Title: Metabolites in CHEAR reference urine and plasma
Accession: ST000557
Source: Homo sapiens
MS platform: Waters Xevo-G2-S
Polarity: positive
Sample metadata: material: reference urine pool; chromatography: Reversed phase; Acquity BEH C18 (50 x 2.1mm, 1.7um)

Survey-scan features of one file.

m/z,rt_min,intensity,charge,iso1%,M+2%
89.627,3.15,2.8e2,-,-,-
111.522,3.15,2.3e2,-,-,-
99.013,3.15,2.2e2,-,-,-
188.098,3.15,2.2e2,-,-,-
110.521,3.16,1.2e3,-,-,-
172.955,3.16,8.7e2,-,-,-
111.027,3.16,4.8e2,-,-,-
279.089,3.16,4.8e2,-,-,-
96.960,3.16,3.3e2,-,-,-
110.021,3.18,1.3e4,-,-,-
89.507,3.18,5.5e3,1,5,2
182.985,3.18,4.2e3,-,-,-
130.111,3.18,3.4e2,-,-,-
115.065,3.18,3.0e2,-,-,-
174.954,3.18,2.7e2,-,-,-
112.012,3.18,2.1e2,-,-,-
227.126,3.18,2.1e2,-,-,-
98.512,3.20,2.4e3,1,11,-
109.022,3.20,5.0e2,-,-,-
90.007,3.20,3.9e2,-,-,-
193.929,3.22,1.2e3,-,-,-
234.958,3.22,9.2e2,-,-,-
291.911,3.22,6.3e2,-,-,-
143.086,3.22,5.6e2,-,-,-
186.116,3.22,4.5e2,-,-,-
234.944,3.22,4.2e2,-,-,-
98.992,3.22,3.7e2,-,-,-
194.117,3.22,2.8e2,-,-,-
291.891,3.22,2.5e2,-,-,-
130.106,3.22,2.2e2,-,-,-
146.083,3.23,1.1e4,-,-,-
98.985,3.23,2.0e3,-,-,-
193.933,3.23,1.7e3,-,-,-
111.021,3.23,1.3e3,-,-,-
279.100,3.23,3.4e2,-,-,-
146.981,3.23,2.8e2,-,-,-
110.529,3.25,3.8e2,-,-,-
103.955,3.25,2.8e2,-,-,-
110.156,3.27,4.2e2,-,-,-
112.020,3.27,4.0e2,-,-,-
203.140,3.28,1.9e3,-,-,-
137.078,3.37,5.3e2,-,-,-
245.118,3.37,2.2e2,-,-,-
132.077,3.38,6.7e4,1,1,-
90.056,3.38,6.1e2,-,-,-
207.988,3.38,2.1e2,-,-,-
133.079,3.40,1.0e3,-,-,-
245.113,3.40,3.5e2,-,-,-
170.039,3.40,3.4e2,-,-,-
170.028,3.40,3.1e2,-,-,-
145.132,3.42,2.2e2,-,-,-
144.979,3.44,9.0e2,-,-,-
129.067,3.46,1.6e3,-,-,-
279.100,3.46,2.0e2,-,-,-
110.528,3.47,2.2e2,-,-,-
212.852,3.49,4.6e2,-,-,-
110.519,3.49,3.0e2,-,-,-
137.989,3.51,5.9e2,-,-,-
98.519,3.51,2.8e2,-,-,-
98.982,3.52,4.9e2,-,-,-
182.998,3.52,3.9e2,-,-,-
113.966,3.52,2.4e2,-,-,-
194.119,3.52,2.3e2,-,-,-
98.990,3.52,2.1e2,-,-,-
182.979,3.54,6.3e2,-,-,-
98.511,3.54,4.1e2,-,-,-
89.512,3.54,4.0e2,-,-,-
171.074,3.54,2.9e2,-,-,-
146.976,3.54,2.6e2,-,-,-
112.019,3.54,2.1e2,-,-,-
144.990,3.58,5.6e2,-,-,-
217.146,3.58,2.2e2,-,-,-
194.114,3.61,2.3e2,-,-,-
229.136,3.64,4.2e2,-,-,-
634.859,3.75,4.1e2,-,-,-
634.888,3.77,1.1e3,-,-,-
430.920,3.77,7.6e2,-,-,-
229.142,3.77,6.5e2,-,-,-
702.878,3.77,4.5e2,-,-,-
838.897,3.77,4.3e2,-,-,-
1178.812,3.77,3.1e2,-,-,-
872.836,3.77,2.9e2,-,-,-
906.885,3.77,2.5e2,-,-,-
1110.757,3.77,2.4e2,-,-,-
498.924,3.77,2.1e2,-,-,-
566.887,3.78,9.1e2,-,-,-
770.852,3.78,6.9e2,-,-,-
158.965,3.78,6.7e2,-,-,-
770.828,3.78,5.2e2,-,-,-
702.833,3.78,3.7e2,-,-,-
702.907,3.78,3.3e2,-,-,-
634.839,3.78,3.1e2,-,-,-
940.840,3.78,2.6e2,-,-,-
804.810,3.78,2.5e2,-,-,-
770.906,3.78,2.3e2,-,-,-
872.861,3.78,2.3e2,-,-,-
804.866,3.78,2.1e2,-,-,-
498.934,3.78,2.0e2,-,-,-
226.951,3.80,2.6e3,-,-,-
1110.805,3.80,4.6e2,-,-,-
1178.790,3.80,4.6e2,1,31,-
838.867,3.80,4.4e2,-,-,-
974.783,3.80,3.9e2,-,-,-
566.925,3.80,2.6e2,-,-,-
634.914,3.80,2.5e2,-,-,-
702.822,3.80,2.3e2,-,-,-
838.824,3.82,8.2e2,-,-,-
498.899,3.82,7.0e2,-,-,-
906.826,3.82,6.6e2,1,14,-
362.926,3.82,6.1e2,-,-,-
634.871,3.82,4.7e2,-,-,-
164.930,3.82,2.6e2,-,-,-
1042.798,3.83,6.5e2,-,-,-
974.825,3.83,5.3e2,-,-,-
566.904,3.83,3.9e2,-,-,-
304.105,3.87,6.1e2,-,-,-
974.873,3.87,2.2e2,-,-,-
150.077,3.88,7.8e2,-,-,-
144.993,3.88,4.1e2,-,-,-
282.120,3.90,3.7e3,1,9,-
229.142,3.92,8.4e2,-,-,-
242.287,3.92,4.4e2,-,-,-
365.100,4.00,3.9e2,-,-,-
146.977,4.00,3.3e2,-,-,-
182.985,4.02,9.0e2,-,-,-
365.111,4.02,6.5e2,-,-,-
111.023,4.02,3.8e2,-,-,-
194.117,4.02,2.3e2,-,-,-
191.065,4.04,7.9e2,-,-,-
141.969,4.04,2.3e2,-,-,-
102.034,4.06,2.8e2,-,-,-
146.980,4.08,5.3e2,-,-,-
191.069,4.08,4.8e2,-,-,-
144.983,4.09,1.1e3,-,-,-
98.985,4.09,5.4e2,-,-,-
98.517,4.09,3.2e2,-,-,-
173.090,4.09,2.4e2,-,-,-
144.983,4.11,1.0e3,-,-,-
242.294,4.11,6.1e2,-,-,-
110.517,4.11,3.2e2,-,-,-
375.289,4.13,4.4e2,-,-,-
375.785,4.13,4.0e2,-,-,-
749.495,4.13,3.2e2,-,-,-
375.253,4.14,1.4e3,-,-,-
375.271,4.14,1.0e3,-,-,-
141.958,4.14,8.6e2,-,-,-
375.761,4.14,8.0e2,-,-,-
98.982,4.14,6.6e2,-,-,-
103.956,4.14,3.3e2,-,-,-
279.088,4.16,2.6e2,-,-,-
229.132,4.18,2.1e2,-,-,-
111.027,4.21,3.0e2,-,-,-
109.022,4.21,2.4e2,-,-,-
137.994,4.23,3.9e2,-,-,-
242.269,4.23,2.8e2,-,-,-
243.098,4.23,2.2e2,-,-,-
234.955,4.24,2.1e2,-,-,-
146.984,4.26,3.9e2,-,-,-
98.512,4.28,7.9e2,1,12,-
229.138,4.28,3.9e2,-,-,-
141.964,4.30,5.7e2,-,-,-
98.986,4.31,1.1e3,-,-,-
112.016,4.33,2.4e2,-,-,-
113.964,4.33,2.4e2,-,-,-
110.521,4.35,6.9e2,-,-,-
112.024,4.35,2.6e2,-,-,-
193.932,4.38,2.7e2,-,-,-
279.082,4.40,2.1e2,-,-,-
182.987,4.42,1.5e3,-,-,-
98.518,4.42,5.4e2,-,-,-
109.020,4.42,3.2e2,-,-,-
103.959,4.44,2.1e2,-,-,-
242.284,4.49,1.1e3,-,-,-
111.027,4.49,5.8e2,-,-,-
89.503,4.49,5.5e2,-,-,-
110.527,4.50,6.8e2,-,-,-
113.963,4.50,3.2e2,-,-,-
193.928,4.52,3.6e2,-,-,-
234.954,4.52,3.1e2,-,-,-
139.989,4.52,2.5e2,-,-,-
194.115,4.52,2.3e2,-,-,-
146.984,4.54,3.5e2,-,-,-
112.015,4.54,2.7e2,-,-,-
110.154,4.55,2.9e2,-,-,-
146.976,4.59,2.7e2,-,-,-
182.961,4.59,2.2e2,-,-,-
111.024,4.60,5.7e2,-,-,-
302.133,4.62,6.5e2,-,-,-
194.121,4.62,2.8e2,-,-,-
291.908,4.62,2.3e2,-,-,-
242.301,4.68,2.5e2,-,-,-
90.012,4.69,2.1e2,-,-,-
242.289,4.71,8.5e2,-,-,-
98.517,4.73,8.0e2,-,-,-
102.037,4.73,5.0e2,-,-,-
291.921,4.73,2.1e2,-,-,-
242.273,4.74,4.2e2,-,-,-
279.105,4.74,2.9e2,-,-,-
137.997,4.76,2.7e2,-,-,-
279.094,4.78,5.4e2,-,-,-
229.136,4.78,4.1e2,-,-,-
98.983,4.80,9.8e2,-,-,-
453.128,4.80,4.3e2,-,-,-
111.027,4.83,4.3e2,-,-,-
453.106,4.83,3.9e2,-,-,-
242.285,4.85,9.4e2,-,-,-
193.938,4.86,2.2e2,-,-,-
182.989,4.90,1.4e3,-,-,-
98.513,4.90,1.2e3,-,-,-
144.982,4.90,8.7e2,-,-,-
98.985,4.91,1.1e3,-,-,-
229.147,4.91,3.7e2,-,-,-
98.981,4.93,5.9e2,-,-,-
141.971,4.96,2.4e2,-,-,-
102.029,4.99,3.6e2,-,-,-
109.022,4.99,3.5e2,-,-,-
291.917,4.99,3.0e2,-,-,-
110.518,5.00,6.4e2,-,-,-
139.991,5.00,3.3e2,-,-,-
242.289,5.02,1.0e3,-,-,-
234.957,5.02,4.7e2,-,-,-
291.909,5.02,3.2e2,-,-,-
279.098,5.04,6.5e2,-,-,-
144.986,5.09,9.9e2,-,-,-
102.034,5.09,6.0e2,-,-,-
144.978,5.09,3.9e2,-,-,-
98.509,5.12,6.6e2,-,-,-
110.522,5.14,7.5e2,-,-,-
103.956,5.14,2.1e2,-,-,-
194.112,5.16,2.1e2,-,-,-
111.027,5.19,4.7e2,-,-,-
193.934,5.21,3.2e2,-,-,-
141.972,5.21,2.7e2,-,-,-
137.988,5.24,9.9e2,-,-,-
146.980,5.24,3.3e2,-,-,-
144.976,5.26,3.6e2,-,-,-
89.514,5.27,4.6e2,-,-,-
110.516,5.27,3.5e2,-,-,-
194.121,5.27,2.2e2,-,-,-
203.151,5.30,2.0e4,1,3,-
112.020,5.30,3.2e2,-,-,-
229.131,5.33,3.5e3,-,-,-
110.155,5.35,3.1e2,-,-,-
113.968,5.36,2.9e2,-,-,-
137.991,5.38,8.9e2,-,-,-
137.996,5.40,3.2e2,-,-,-
182.986,5.41,2.1e3,-,-,-
139.987,5.41,2.9e2,-,-,-
137.982,5.43,5.3e2,-,-,-
279.087,5.45,3.8e2,-,-,-
98.986,5.46,1.0e3,-,-,-
170.093,5.48,6.4e4,1,2,-
124.088,5.48,8.5e3,1,3,-
133.064,5.48,3.1e2,-,-,-
242.286,5.50,9.1e2,-,-,-
125.086,5.50,2.9e2,-,-,-
146.984,5.50,2.7e2,-,-,-
98.518,5.52,5.3e2,-,-,-
189.161,5.53,1.5e4,1,4,-
175.147,5.53,1.1e3,-,-,-
279.096,5.53,5.5e2,-,-,-
130.089,5.53,4.2e2,-,-,-
81.523,5.55,4.5e2,-,-,-
98.509,5.57,1.0e3,-,-,-
144.983,5.58,8.0e2,-,-,-
109.027,5.58,2.6e2,-,-,-
139.990,5.58,2.5e2,-,-,-
241.035,5.60,1.5e3,-,-,-
242.280,5.60,8.1e2,-,-,-
146.977,5.60,3.0e2,-,-,-
144.988,5.66,6.8e2,-,-,-
242.284,5.67,8.4e2,-,-,-
113.965,5.67,3.9e2,-,-,-
96.964,5.67,2.4e2,-,-,-
110.518,5.69,3.3e2,-,-,-
205.121,5.69,2.1e2,-,-,-
170.092,5.71,3.4e5,1,4,-
170.260,5.71,1.4e5,-,-,-
170.428,5.71,2.6e4,-,-,-
126.104,5.71,1.8e3,1,10,-
153.068,5.71,1.1e3,-,-,-
124.090,5.71,2.4e2,-,-,-
153.065,5.72,8.8e2,-,-,-
109.079,5.72,6.9e2,-,-,-
95.061,5.72,5.9e2,-,-,-
96.070,5.72,5.9e2,-,-,-
97.078,5.72,2.8e2,-,-,-
99.015,5.72,2.6e2,-,-,-
125.069,5.72,2.4e2,-,-,-
172.104,5.72,2.3e2,-,-,-
124.096,5.72,2.1e2,-,-,-
111.026,5.76,5.2e2,-,-,-
124.083,5.76,2.2e2,-,-,-
98.519,5.79,5.4e2,-,-,-
179.130,5.79,3.4e2,-,-,-
103.958,5.79,2.2e2,-,-,-
102.028,5.81,3.7e2,-,-,-
111.016,5.81,3.4e2,-,-,-
357.239,5.81,3.0e2,-,-,-
95.058,5.81,2.4e2,-,-,-
156.077,5.82,6.8e4,1,1,-
110.072,5.82,1.9e4,1,2,-
157.073,5.82,4.2e2,-,-,-
229.150,5.82,3.0e2,-,-,-
113.049,5.82,2.3e2,-,-,-
93.045,5.82,2.3e2,-,-,-
113.056,5.84,3.4e2,-,-,-
122.571,5.84,3.1e2,-,-,-
154.992,5.84,3.1e2,-,-,-
290.153,5.84,2.4e2,-,-,-
83.064,5.84,2.2e2,-,-,-
144.994,5.86,2.6e2,-,-,-
136.061,5.87,2.2e2,-,-,-
229.140,5.89,3.9e2,-,-,-
175.123,5.89,2.9e2,-,-,-
133.065,5.89,2.3e2,-,-,-
111.031,5.89,2.2e2,-,-,-
111.016,5.91,2.9e2,-,-,-
81.525,5.91,2.2e2,-,-,-
234.942,5.91,2.1e2,-,-,-
279.093,5.93,6.8e2,-,-,-
154.989,5.93,2.3e2,-,-,-
110.516,5.96,3.9e2,-,-,-
170.099,5.98,1.3e3,-,-,-
234.964,5.98,2.6e2,-,-,-
194.118,6.00,3.4e2,-,-,-
130.089,6.00,3.3e2,-,-,-
109.023,6.02,4.1e2,-,-,-
291.907,6.02,3.1e2,-,-,-
147.113,6.03,2.2e2,-,-,-
193.937,6.05,2.3e2,-,-,-
242.297,6.07,3.6e2,-,-,-
81.517,6.07,3.0e2,-,-,-
110.156,6.07,2.9e2,-,-,-
110.076,6.07,2.6e2,-,-,-
279.096,6.08,6.5e2,-,-,-
146.981,6.08,3.5e2,-,-,-
193.922,6.08,2.6e2,-,-,-
141.946,6.08,2.5e2,-,-,-
138.994,6.08,2.3e2,-,-,-
102.028,6.12,4.0e2,-,-,-
234.952,6.12,3.1e2,-,-,-
242.278,6.13,5.2e2,-,-,-
113.965,6.13,5.0e2,-,-,-
121.061,6.13,2.7e2,-,-,-
109.019,6.13,2.4e2,-,-,-
144.990,6.15,3.7e2,-,-,-
279.077,6.15,3.3e2,-,-,-
212.105,6.17,1.4e3,-,-,-
90.009,6.17,2.6e2,-,-,-
121.070,6.18,1.7e3,-,-,-
170.090,6.18,8.9e2,-,-,-
241.129,6.18,8.1e2,-,-,-
241.142,6.18,2.8e2,-,-,-
121.571,6.18,2.1e2,-,-,-
102.041,6.22,3.9e2,-,-,-
291.911,6.22,2.1e2,-,-,-
242.292,6.26,4.2e2,-,-,-
234.957,6.26,4.1e2,-,-,-
99.015,6.26,2.6e2,-,-,-
137.989,6.27,1.3e3,-,-,-
96.963,6.27,3.3e2,-,-,-
156.070,6.27,2.1e2,-,-,-
193.928,6.29,2.9e2,-,-,-
125.990,6.29,2.3e2,-,-,-
113.972,6.29,2.2e2,-,-,-
112.021,6.31,3.9e2,-,-,-
110.150,6.31,2.2e2,-,-,-
183.993,6.31,2.1e2,-,-,-
113.962,6.32,3.4e2,-,-,-
98.519,6.36,6.2e2,-,-,-
156.079,6.36,3.4e2,-,-,-
90.509,6.36,2.1e2,-,-,-
110.153,6.37,3.7e2,-,-,-
183.986,6.37,3.2e2,-,-,-
114.067,6.37,2.6e2,-,-,-
167.017,6.37,2.5e2,-,-,-
194.118,6.39,2.1e2,-,-,-
242.285,6.41,6.7e2,-,-,-
114.061,6.41,3.8e2,-,-,-
223.990,6.41,2.2e2,-,-,-
112.016,6.44,3.8e2,-,-,-
139.988,6.44,3.3e2,-,-,-
184.992,6.48,2.2e2,-,-,-
144.977,6.51,3.7e2,-,-,-
109.024,6.53,4.6e2,-,-,-
309.169,6.53,2.5e2,-,-,-
111.028,6.55,4.6e2,-,-,-
112.021,6.55,3.6e2,-,-,-
229.145,6.55,3.4e2,-,-,-
170.095,6.55,3.4e2,-,-,-
146.982,6.55,2.6e2,-,-,-
125.979,6.57,2.3e2,-,-,-
279.096,6.58,7.4e2,-,-,-
125.988,6.60,4.4e2,-,-,-
229.140,6.60,3.4e2,-,-,-
167.012,6.62,3.4e2,-,-,-
193.932,6.62,2.8e2,-,-,-
182.960,6.65,2.4e2,-,-,-
109.026,6.67,3.1e2,-,-,-
